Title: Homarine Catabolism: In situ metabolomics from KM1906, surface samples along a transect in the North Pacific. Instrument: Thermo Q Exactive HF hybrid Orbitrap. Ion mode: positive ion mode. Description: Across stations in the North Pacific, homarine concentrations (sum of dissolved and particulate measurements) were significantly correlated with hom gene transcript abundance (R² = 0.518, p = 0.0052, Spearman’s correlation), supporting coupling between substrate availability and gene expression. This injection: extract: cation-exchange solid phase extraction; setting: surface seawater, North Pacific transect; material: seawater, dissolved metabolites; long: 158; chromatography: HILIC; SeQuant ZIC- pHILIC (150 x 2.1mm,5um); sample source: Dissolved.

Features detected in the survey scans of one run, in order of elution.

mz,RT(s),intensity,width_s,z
516.805,564,1.8e4,14,-
251.985,564,1.8e4,84,-
307.129,564,1.7e4,25,-
123.972,564,1.5e4,9,-
96.922,565,4.0e4,28,-
109.065,565,1.8e4,80,-
142.004,565,1.8e4,29,-
376.897,565,1.5e4,8,-
160.023,566,1.8e4,24,-
188.948,566,1.5e4,8,-
258.818,567,1.8e4,20,-
60.058,568,5.1e4,124,-
189.015,568,3.9e4,15,-
96.033,568,1.7e4,70,-
285.200,568,1.7e4,24,-
202.108,568,1.5e4,21,-
294.155,569,2.0e4,7,-
311.905,569,1.8e4,11,-
141.091,570,1.8e4,159,-
436.342,570,1.7e4,31,-
125.096,570,1.6e4,23,-
143.082,571,8.4e4,18,-
147.997,571,3.1e4,15,-
312.872,571,2.3e4,25,-
106.075,571,2.1e4,98,-
186.185,571,1.9e4,40,-
460.843,571,1.8e4,11,-
216.067,571,1.8e4,33,-
166.086,571,1.5e4,12,-
146.000,572,7.7e4,17,-
276.895,572,5.0e4,14,-
133.105,572,2.9e4,18,-
396.395,572,2.0e4,23,-
520.356,572,1.8e4,23,-
516.805,572,1.6e4,6,-
354.872,573,1.6e4,11,-
106.053,573,1.6e4,8,-
476.857,574,1.9e4,11,-
278.893,574,1.7e4,10,-
71.050,574,1.5e4,20,-
209.013,574,1.5e4,8,-
336.862,576,2.6e4,33,-
212.165,576,1.6e4,41,-
104.107,577,5.0e4,54,-
151.062,577,4.8e4,18,-
355.368,577,3.9e4,229,-
115.076,577,2.2e4,97,-
92.071,577,1.9e4,26,-
102.067,577,1.8e4,136,-
234.134,577,1.8e4,38,-
574.853,577,1.8e4,24,-
357.098,577,1.6e4,23,-
356.279,578,1.7e4,40,-
164.971,578,1.6e4,74,-
185.117,578,1.5e4,20,-
137.043,579,3.2e4,4,-
192.951,579,2.6e4,14,-
160.097,579,2.5e4,20,-
291.068,579,1.9e4,64,-
194.997,579,1.5e4,6,-
133.061,579,2.2e4,31,-
188.128,579,2.0e4,19,-
89.060,579,1.8e4,28,-
111.117,580,1.9e4,65,-
213.160,580,1.7e4,20,-
136.112,581,1.9e4,64,-
140.107,582,1.7e4,22,-
211.097,583,2.1e4,7,-
244.264,583,1.6e4,19,-
180.982,583,1.6e4,8,-
130.065,583,1.5e4,17,-
116.127,583,1.5e4,15,-
164.981,584,1.6e4,33,-
212.033,585,3.6e4,49,-
220.925,585,1.5e4,8,-
176.092,586,4.0e4,98,-
158.081,586,1.9e4,49,-
162.112,587,4.7e4,21,-
148.097,587,1.9e4,17,-
187.144,588,3.8e4,20,-
167.045,588,2.2e4,12,-
107.061,588,1.5e4,10,-
166.975,589,2.0e4,55,-
71.050,589,1.7e4,7,-
142.004,589,1.5e4,9,-
178.107,590,3.0e4,36,-
182.048,590,2.2e4,66,-
122.060,590,1.8e4,12,-
304.900,590,1.5e4,8,-
121.958,590,1.5e4,10,-
171.068,591,5.5e4,18,-
186.953,591,4.1e4,119,-
107.967,591,3.6e4,27,-
224.113,591,2.3e4,24,-
247.049,591,2.1e4,15,-
105.068,591,1.8e4,42,-
680.480,591,1.6e4,6,-
154.086,591,1.5e4,8,-
201.087,591,1.5e4,9,-
136.047,592,2.5e4,13,-
